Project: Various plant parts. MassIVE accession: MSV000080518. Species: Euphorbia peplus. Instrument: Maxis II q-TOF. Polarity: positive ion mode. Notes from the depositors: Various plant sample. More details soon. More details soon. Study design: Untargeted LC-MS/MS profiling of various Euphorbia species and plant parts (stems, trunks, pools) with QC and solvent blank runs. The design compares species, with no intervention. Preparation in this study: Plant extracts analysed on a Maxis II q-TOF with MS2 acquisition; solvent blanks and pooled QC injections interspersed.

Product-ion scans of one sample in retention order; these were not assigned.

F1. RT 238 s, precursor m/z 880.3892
• 105.034 198
• 124.039 144
• 277.157 167
• 295.166 145
• 337.180 123
• 460.211 185
• 520.233 132
• 538.248 99
• 580.256 156
• 598.262 186
• 599.271 94
• 640.278 112
• 762.309 402
• 763.307 246
• 822.334 999
• 823.332 409
• 824.343 105
• 880.385 693

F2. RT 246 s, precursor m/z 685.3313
• 105.033 92
• 119.093 39
• 131.089 41
• 198.926 35
• 203.070 73
• 265.162 48
• 295.172 132
• 299.163 52
• 307.095 47
• 311.160 164
• 329.172 88
• 351.185 34
• 394.305 36
• 433.199 63
• 587.182 37
• 611.244 37
• 611.286 62
• 685.332 999

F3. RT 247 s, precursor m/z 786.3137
• 86.100 23
• 88.076 432
• 105.031 33
• 106.029 24
• 124.039 43
• 159.115 19
• 261.162 86
• 279.175 52
• 314.302 42
• 321.187 38
• 401.205 17
• 443.212 25
• 461.227 110
• 704.306 40
• 726.279 43
• 728.354 30
• 784.307 20
• 786.306 999

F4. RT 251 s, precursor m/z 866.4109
• 105.033 88
• 124.039 128
• 277.158 49
• 295.166 98
• 418.203 71
• 478.223 74
• 548.266 35
• 566.269 79
• 584.281 60
• 626.291 116
• 627.295 43
• 688.305 48
• 748.329 311
• 749.332 136
• 808.351 999
• 809.356 578
• 810.358 121
• 866.405 387

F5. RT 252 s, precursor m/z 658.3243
• 105.033 142
• 124.039 68
• 159.115 120
• 171.117 177
• 251.175 95
• 261.162 999
• 262.167 180
• 279.172 802
• 280.181 142
• 297.180 88
• 309.143 63
• 321.187 221
• 322.185 74
• 339.196 72
• 401.204 150
• 443.215 139
• 461.229 656
• 462.234 204

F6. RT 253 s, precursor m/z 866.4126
• 105.033 75
• 124.040 114
• 267.176 34
• 277.157 39
• 295.169 99
• 313.179 43
• 418.204 52
• 478.213 38
• 506.253 37
• 566.272 87
• 626.292 88
• 688.310 52
• 748.332 274
• 749.331 104
• 808.353 999
• 809.356 427
• 810.359 77
• 866.401 375

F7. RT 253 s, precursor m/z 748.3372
• 105.033 490
• 124.044 225
• 159.124 267
• 171.118 350
• 187.110 247
• 261.165 999
• 262.174 404
• 279.170 575
• 295.166 796
• 296.173 350
• 297.176 224
• 313.179 638
• 314.179 298
• 321.186 378
• 356.188 363
• 461.225 711
• 626.329 220
• 687.361 390

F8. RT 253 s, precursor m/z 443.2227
• 105.029 126
• 113.992 85
• 123.111 82
• 171.105 128
• 203.116 74
• 236.139 359
• 237.141 78
• 254.136 605
• 255.130 119
• 261.161 999
• 262.169 307
• 279.170 496
• 280.175 160
• 321.200 139
• 322.193 124
• 383.201 76
• 402.223 80
• 443.228 177

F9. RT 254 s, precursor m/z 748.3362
• 105.033 484
• 124.039 373
• 171.118 276
• 261.163 999
• 267.171 234
• 268.171 264
• 279.172 583
• 295.169 631
• 296.168 324
• 313.179 458
• 355.183 250
• 373.198 327
• 443.233 248
• 461.233 927
• 462.215 257
• 462.228 357
• 686.351 272
• 746.377 711

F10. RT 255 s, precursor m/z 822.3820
• 105.033 197
• 106.028 45
• 124.038 219
• 277.157 71
• 295.165 111
• 337.179 56
• 418.199 56
• 434.196 66
• 460.214 55
• 598.280 46
• 704.307 148
• 705.313 67
• 748.333 48
• 762.310 59
• 764.326 999
• 765.330 395
• 808.339 67
• 822.376 328

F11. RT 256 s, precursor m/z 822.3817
• 105.033 314
• 124.037 319
• 277.153 148
• 295.168 234
• 311.167 102
• 313.185 91
• 355.187 87
• 434.195 115
• 478.224 86
• 520.231 79
• 600.264 76
• 704.298 238
• 705.306 87
• 764.326 999
• 765.330 364
• 766.312 91
• 808.347 131
• 822.381 371

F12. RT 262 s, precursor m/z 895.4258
• 105.034 163
• 124.039 208
• 277.158 97
• 295.170 161
• 313.181 57
• 418.197 93
• 478.222 101
• 506.257 73
• 566.273 111
• 567.278 63
• 584.290 95
• 626.297 182
• 688.318 65
• 748.333 415
• 749.340 145
• 808.354 999
• 809.356 456
• 810.361 145

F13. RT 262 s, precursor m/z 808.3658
• 105.034 263
• 124.040 329
• 267.174 150
• 277.158 248
• 295.169 563
• 313.179 179
• 418.202 388
• 436.212 224
• 478.223 258
• 506.254 194
• 566.276 290
• 584.287 229
• 600.260 148
• 626.298 380
• 688.313 261
• 748.337 999
• 749.340 529
• 808.360 712

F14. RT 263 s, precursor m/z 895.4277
• 105.035 153
• 106.030 91
• 124.039 208
• 277.162 62
• 295.169 172
• 313.180 57
• 418.201 123
• 478.222 87
• 506.250 52
• 566.271 100
• 584.288 69
• 626.299 157
• 688.318 56
• 748.337 388
• 749.338 107
• 808.354 999
• 809.359 510
• 810.365 105

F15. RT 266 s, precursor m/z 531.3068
• 185.094 85
• 207.108 91
• 209.136 86
• 243.138 85
• 253.117 134
• 254.149 99
• 295.170 999
• 296.172 78
• 311.165 163
• 313.181 373
• 314.180 187
• 355.187 380
• 415.216 210
• 416.224 80
• 431.208 99
• 455.241 85
• 459.234 78
• 517.258 91

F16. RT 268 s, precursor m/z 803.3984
• 88.081 234
• 105.034 536
• 124.037 767
• 249.159 268
• 267.175 710
• 277.155 825
• 295.168 602
• 313.176 309
• 400.196 408
• 418.198 840
• 436.222 391
• 478.216 354
• 566.277 395
• 566.290 252
• 584.281 381
• 688.320 286
• 748.336 801
• 803.399 999

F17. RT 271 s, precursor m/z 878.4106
• 105.033 68
• 106.028 62
• 124.039 97
• 277.153 53
• 295.171 109
• 418.200 127
• 478.214 87
• 578.275 93
• 596.280 84
• 600.251 43
• 638.289 79
• 760.332 296
• 761.340 121
• 791.340 133
• 820.353 999
• 821.359 499
• 822.357 99
• 878.408 375

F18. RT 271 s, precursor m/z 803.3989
• 83.025 61
• 102.091 72
• 103.091 71
• 105.032 202
• 124.037 144
• 260.134 73
• 277.151 128
• 295.167 222
• 355.195 154
• 365.143 76
• 418.193 72
• 453.214 73
• 496.260 61
• 540.245 68
• 727.339 64
• 748.342 67
• 801.359 73
• 803.402 999

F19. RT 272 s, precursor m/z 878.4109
• 83.051 66
• 105.035 86
• 106.031 44
• 124.040 108
• 267.174 46
• 295.167 106
• 418.201 72
• 578.275 106
• 638.299 94
• 700.307 58
• 760.333 269
• 761.339 113
• 791.334 101
• 792.338 54
• 820.355 999
• 821.356 478
• 822.360 93
• 878.411 393

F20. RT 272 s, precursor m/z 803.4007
• 102.087 98
• 106.030 79
• 124.041 119
• 135.056 81
• 249.157 82
• 277.155 166
• 295.163 103
• 337.181 133
• 355.182 108
• 365.139 88
• 365.155 109
• 366.135 159
• 415.200 148
• 436.226 112
• 538.250 111
• 623.273 79
• 626.290 83
• 803.390 999

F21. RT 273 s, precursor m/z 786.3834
• 88.077 291
• 105.033 555
• 124.039 274
• 267.175 289
• 277.159 862
• 285.190 164
• 295.166 880
• 313.180 163
• 337.174 283
• 355.189 539
• 397.202 281
• 415.213 425
• 471.239 294
• 531.252 253
• 728.325 999
• 729.323 444
• 729.358 367
• 730.338 179

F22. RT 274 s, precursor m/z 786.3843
• 88.078 155
• 105.032 182
• 106.030 148
• 124.043 176
• 267.172 253
• 277.156 827
• 295.166 999
• 313.182 433
• 337.180 387
• 355.188 545
• 373.200 267
• 397.206 327
• 415.209 204
• 417.209 137
• 457.223 158
• 471.245 142
• 728.326 811
• 729.335 365

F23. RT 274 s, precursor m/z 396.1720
• 105.033 68
• 106.029 206
• 119.085 37
• 124.039 999
• 125.044 100
• 199.073 108
• 237.125 44
• 249.159 40
• 267.173 76
• 277.164 125
• 278.170 47
• 295.167 171
• 295.203 37
• 295.215 39
• 296.170 57
• 299.159 115
• 306.139 177
• 315.145 45

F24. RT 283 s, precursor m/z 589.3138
• 83.049 548
• 215.146 76
• 241.120 115
• 241.154 72
• 255.137 156
• 257.116 86
• 265.155 102
• 283.164 294
• 291.116 94
• 301.176 151
• 311.162 370
• 312.162 74
• 329.180 345
• 371.186 137
• 431.203 971
• 432.205 89
• 471.234 999
• 472.231 78

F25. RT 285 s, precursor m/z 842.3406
• 83.048 6
• 105.037 9
• 106.031 9
• 109.101 6
• 124.039 12
• 295.170 5
• 471.239 6
• 553.247 8
• 660.273 6
• 760.333 18
• 761.333 7
• 782.308 22
• 783.312 7
• 842.334 999

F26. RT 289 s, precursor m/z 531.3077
• 83.052 73
• 133.101 73
• 207.116 48
• 225.126 70
• 267.167 209
• 277.160 127
• 280.151 88
• 295.165 583
• 296.176 81
• 298.156 47
• 313.178 999
• 313.212 152
• 314.178 96
• 339.174 42
• 355.195 102
• 356.930 41
• 473.253 113
• 531.307 686

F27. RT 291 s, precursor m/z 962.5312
• 251.142 11
• 253.122 12
• 255.137 21
• 267.173 38
• 277.157 20
• 285.183 21
• 295.168 145
• 296.172 29
• 313.180 999
• 314.182 165
• 315.184 18
• 355.189 22
• 373.198 17
• 395.220 26
• 413.230 12
• 473.252 144
• 474.255 38
• 490.278 29

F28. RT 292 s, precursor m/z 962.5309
• 253.121 10
• 255.136 16
• 267.173 35
• 277.157 18
• 285.184 18
• 295.168 133
• 296.171 26
• 313.180 999
• 314.182 152
• 315.184 15
• 355.188 22
• 373.199 14
• 395.219 25
• 473.253 130
• 474.254 37
• 490.278 27

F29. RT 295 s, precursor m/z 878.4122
• 83.048 83
• 105.033 161
• 124.039 115
• 295.166 160
• 355.185 50
• 400.191 72
• 418.196 92
• 436.211 61
• 478.219 79
• 578.272 88
• 638.299 70
• 700.303 71
• 760.333 251
• 761.325 123
• 820.347 999
• 821.356 440
• 822.349 164
• 878.400 342

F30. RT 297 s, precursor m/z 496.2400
• 201.050 24
• 295.166 40
• 296.170 16
• 307.167 32
• 313.177 136
• 314.176 27
• 315.182 26
• 316.188 30
• 317.192 16
• 335.159 366
• 336.164 93
• 395.180 970
• 396.184 236
• 397.189 44
• 435.215 132
• 436.217 47
• 496.235 999

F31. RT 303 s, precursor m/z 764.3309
• 105.033 999
• 106.029 260
• 124.039 985
• 265.157 248
• 283.167 303
• 293.152 293
• 311.162 707
• 312.166 122
• 329.170 188
• 434.194 322
• 452.201 227
• 522.248 198
• 556.229 176
• 616.258 118
• 644.282 233
• 704.300 495
• 705.308 185
• 764.326 168

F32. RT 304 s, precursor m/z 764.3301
• 105.033 999
• 106.030 202
• 124.038 716
• 265.157 237
• 283.168 328
• 293.149 288
• 311.164 541
• 312.165 143
• 329.170 247
• 416.184 140
• 434.195 331
• 452.207 182
• 522.247 229
• 616.259 143
• 644.282 182
• 704.305 468
• 705.312 239
• 764.327 262

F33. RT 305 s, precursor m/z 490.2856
• 83.050 24
• 225.126 30
• 251.141 20
• 253.120 31
• 255.137 26
• 267.173 84
• 277.157 46
• 285.184 41
• 295.169 328
• 296.171 61
• 313.182 999
• 313.762 20
• 314.183 355
• 315.184 35
• 355.190 32
• 395.219 28
• 473.253 133
• 474.255 32

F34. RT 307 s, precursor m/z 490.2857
• 83.050 21
• 225.126 24
• 251.142 20
• 253.121 30
• 255.137 25
• 267.173 86
• 277.157 45
• 285.184 42
• 295.169 329
• 296.171 59
• 313.183 999
• 313.762 21
• 314.183 362
• 315.185 38
• 355.189 32
• 395.220 27
• 473.254 133
• 474.257 35

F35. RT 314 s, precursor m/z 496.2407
• 201.052 30
• 307.162 21
• 313.176 44
• 314.181 33
• 315.183 38
• 316.188 44
• 317.186 26
• 335.161 378
• 336.167 91
• 337.174 56
• 395.181 965
• 396.186 247
• 397.183 32
• 435.212 102
• 436.215 39
• 437.228 326
• 438.230 48
• 496.236 999

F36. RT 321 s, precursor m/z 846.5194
• 83.050 31
• 159.080 62
• 161.095 40
• 173.094 48
• 185.095 52
• 255.137 40
• 257.152 29
• 269.188 139
• 279.173 75
• 297.183 624
• 298.186 130
• 301.179 33
• 315.194 999
• 316.197 219
• 379.225 41
• 397.235 83
• 415.246 447
• 416.248 114

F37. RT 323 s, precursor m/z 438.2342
• 105.033 64
• 159.080 43
• 185.096 37
• 211.112 69
• 213.127 38
• 227.142 34
• 237.126 38
• 251.178 33
• 269.189 50
• 279.171 65
• 297.183 204
• 298.186 51
• 315.195 126
• 337.175 999
• 338.178 209
• 339.177 37
• 355.185 36
• 438.230 418

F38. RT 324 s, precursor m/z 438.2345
• 105.033 66
• 159.081 39
• 173.096 39
• 209.133 31
• 211.110 59
• 235.146 37
• 251.177 56
• 253.154 32
• 255.135 42
• 269.189 55
• 279.172 55
• 297.184 199
• 298.189 50
• 315.191 111
• 316.199 34
• 337.176 999
• 338.178 213
• 438.231 366

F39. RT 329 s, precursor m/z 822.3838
• 105.034 260
• 106.026 113
• 124.040 137
• 149.023 56
• 277.160 55
• 295.170 80
• 311.157 57
• 353.172 75
• 391.280 68
• 704.307 198
• 705.309 64
• 746.313 84
• 762.330 76
• 763.311 59
• 764.326 999
• 765.332 385
• 766.323 94
• 822.378 961

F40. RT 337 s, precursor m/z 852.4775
• 337.176 104
• 338.179 22
• 437.229 999
• 438.232 261
• 439.234 45

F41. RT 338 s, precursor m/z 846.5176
• 83.049 45
• 159.081 48
• 173.094 35
• 185.095 49
• 229.124 36
• 251.176 37
• 255.132 48
• 269.190 125
• 279.172 104
• 297.183 688
• 298.189 156
• 301.177 32
• 315.194 999
• 316.198 130
• 397.236 60
• 415.248 441
• 416.251 101
• 437.229 131

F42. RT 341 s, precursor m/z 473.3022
• 83.021 154
• 83.051 403
• 109.101 271
• 138.097 156
• 161.133 253
• 197.130 233
• 207.121 180
• 211.060 304
• 264.158 182
• 279.173 999
• 280.178 247
• 282.165 219
• 287.188 166
• 295.175 213
• 297.190 430
• 298.201 154
• 313.181 772
• 413.257 178

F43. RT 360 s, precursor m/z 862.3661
• 83.050 430
• 105.034 999
• 106.028 371
• 124.039 788
• 267.173 254
• 277.158 783
• 295.167 809
• 355.190 315
• 418.203 272
• 460.213 392
• 478.222 433
• 560.267 307
• 620.285 491
• 638.295 557
• 742.317 288
• 802.339 796
• 803.344 385
• 862.362 671

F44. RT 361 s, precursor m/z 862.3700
• 83.050 251
• 105.034 702
• 106.029 363
• 124.039 626
• 277.157 638
• 295.167 672
• 337.177 245
• 418.200 284
• 460.207 350
• 478.222 356
• 560.258 256
• 620.284 336
• 638.296 492
• 680.308 398
• 742.322 311
• 802.342 999
• 803.351 433
• 862.371 560

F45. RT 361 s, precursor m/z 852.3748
• 105.033 808
• 106.029 275
• 124.039 786
• 277.158 853
• 295.168 928
• 355.188 261
• 418.203 283
• 460.211 401
• 478.222 466
• 548.264 393
• 608.283 412
• 626.295 541
• 627.299 268
• 668.306 431
• 730.322 297
• 790.344 999
• 791.346 564
• 850.367 635

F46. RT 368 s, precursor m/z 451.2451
• 107.098 11
• 121.128 10
• 134.855 10
• 135.081 9
• 137.063 13
• 180.894 10
• 194.953 9
• 213.125 11
• 313.168 16
• 319.170 17
• 337.177 781
• 337.221 30
• 338.179 125
• 355.196 20
• 376.329 13
• 383.077 12
• 449.386 14
• 451.243 999

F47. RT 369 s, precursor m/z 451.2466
• 105.028 12
• 137.058 12
• 221.112 7
• 227.108 7
• 285.188 8
• 293.159 8
• 313.179 14
• 319.160 12
• 337.134 11
• 337.176 483
• 337.228 36
• 338.178 99
• 339.178 11
• 364.855 9
• 382.949 8
• 424.130 7
• 449.378 12
• 451.244 999

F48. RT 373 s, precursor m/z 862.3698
• 83.051 443
• 105.034 759
• 106.030 245
• 124.039 597
• 277.158 718
• 295.168 770
• 355.190 237
• 418.199 225
• 460.209 270
• 478.222 297
• 560.265 342
• 620.287 379
• 638.293 453
• 680.311 369
• 742.322 352
• 802.343 999
• 803.345 538
• 862.357 694

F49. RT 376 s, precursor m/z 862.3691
• 83.050 201
• 105.033 614
• 106.031 213
• 124.039 437
• 277.158 490
• 295.167 459
• 337.179 209
• 400.191 203
• 460.210 280
• 478.222 291
• 560.263 265
• 620.282 327
• 638.296 400
• 680.302 330
• 742.321 232
• 802.342 999
• 803.344 430
• 862.362 588

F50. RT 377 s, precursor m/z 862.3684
• 83.050 252
• 105.033 558
• 106.030 194
• 124.039 440
• 277.157 624
• 295.168 539
• 418.201 174
• 460.209 298
• 478.219 232
• 520.234 192
• 560.262 221
• 620.282 392
• 638.295 444
• 680.305 358
• 742.318 263
• 802.343 999
• 803.345 442
• 862.363 696

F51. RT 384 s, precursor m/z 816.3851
• 83.050 262
• 105.034 500
• 249.162 159
• 277.156 578
• 295.168 999
• 296.170 160
• 313.179 358
• 337.180 450
• 355.189 666
• 373.202 153
• 397.197 430
• 415.208 453
• 437.229 167
• 457.217 231
• 475.229 193
• 497.254 241
• 557.273 235
• 739.329 231

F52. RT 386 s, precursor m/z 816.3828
• 83.050 194
• 105.033 472
• 267.170 197
• 277.156 732
• 295.166 999
• 313.176 325
• 337.178 691
• 355.189 740
• 356.194 184
• 373.197 169
• 397.198 450
• 415.210 466
• 437.231 223
• 457.217 281
• 497.250 400
• 557.269 304
• 721.318 170
• 739.335 191

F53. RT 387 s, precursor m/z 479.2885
• 107.049 466
• 109.104 232
• 149.096 962
• 157.058 135
• 171.081 118
• 175.052 143
• 177.091 113
• 239.144 198
• 249.166 117
• 277.156 153
• 281.195 159
• 295.168 999
• 296.184 254
• 313.179 562
• 314.191 130
• 337.174 452
• 421.227 301
• 477.258 493

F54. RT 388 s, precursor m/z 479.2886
• 107.051 398
• 149.092 307
• 159.080 154
• 225.128 209
• 225.168 155
• 267.173 462
• 269.190 161
• 277.155 251
• 281.191 211
• 285.176 276
• 295.167 999
• 296.173 167
• 313.177 373
• 321.184 177
• 337.167 420
• 338.182 202
• 421.231 642
• 437.229 200

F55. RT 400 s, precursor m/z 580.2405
• 145.026 10
• 267.174 15
• 295.166 11
• 307.167 10
• 335.162 271
• 336.163 67
• 439.189 37
• 440.198 11
• 457.198 999
• 458.201 370
• 458.269 15
• 459.210 52
• 537.249 11
• 580.238 147

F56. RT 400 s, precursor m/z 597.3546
• 229.123 58
• 249.168 53
• 267.178 77
• 295.164 90
• 296.167 44
• 313.179 56
• 349.178 52
• 377.175 54
• 395.188 46
• 437.195 310
• 438.193 86
• 473.170 166
• 474.183 105
• 477.226 68
• 537.248 999
• 538.247 287
• 539.239 47
• 595.213 93

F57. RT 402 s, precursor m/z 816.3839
• 83.050 280
• 105.034 476
• 267.174 225
• 277.158 781
• 295.168 999
• 296.174 187
• 313.180 381
• 337.179 475
• 355.189 750
• 373.199 202
• 397.200 377
• 415.211 453
• 437.234 158
• 457.223 223
• 475.233 215
• 497.250 285
• 557.276 295
• 739.334 283

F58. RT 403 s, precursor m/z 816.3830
• 83.051 188
• 105.033 372
• 267.173 187
• 277.159 697
• 295.169 999
• 313.178 243
• 337.176 490
• 355.191 699
• 356.191 170
• 377.211 149
• 397.201 325
• 415.209 419
• 437.227 191
• 457.222 255
• 497.250 301
• 557.272 220
• 679.311 143
• 739.329 182

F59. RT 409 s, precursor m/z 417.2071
• 105.032 237
• 137.098 33
• 161.095 22
• 175.068 23
• 185.099 24
• 188.081 23
• 209.137 59
• 211.107 50
• 225.121 27
• 225.147 22
• 237.131 32
• 277.158 55
• 295.169 481
• 296.176 63
• 297.181 41
• 359.156 25
• 399.194 28
• 417.205 999

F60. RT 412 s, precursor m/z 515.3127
• 83.050 218
• 105.034 73
• 137.096 70
• 159.081 125
• 171.115 40
• 199.115 32
• 211.136 36
• 249.168 81
• 253.123 36
• 267.174 176
• 277.158 108
• 295.169 999
• 296.171 120
• 313.173 76
• 314.180 46
• 395.228 189
• 417.199 78
• 499.349 44
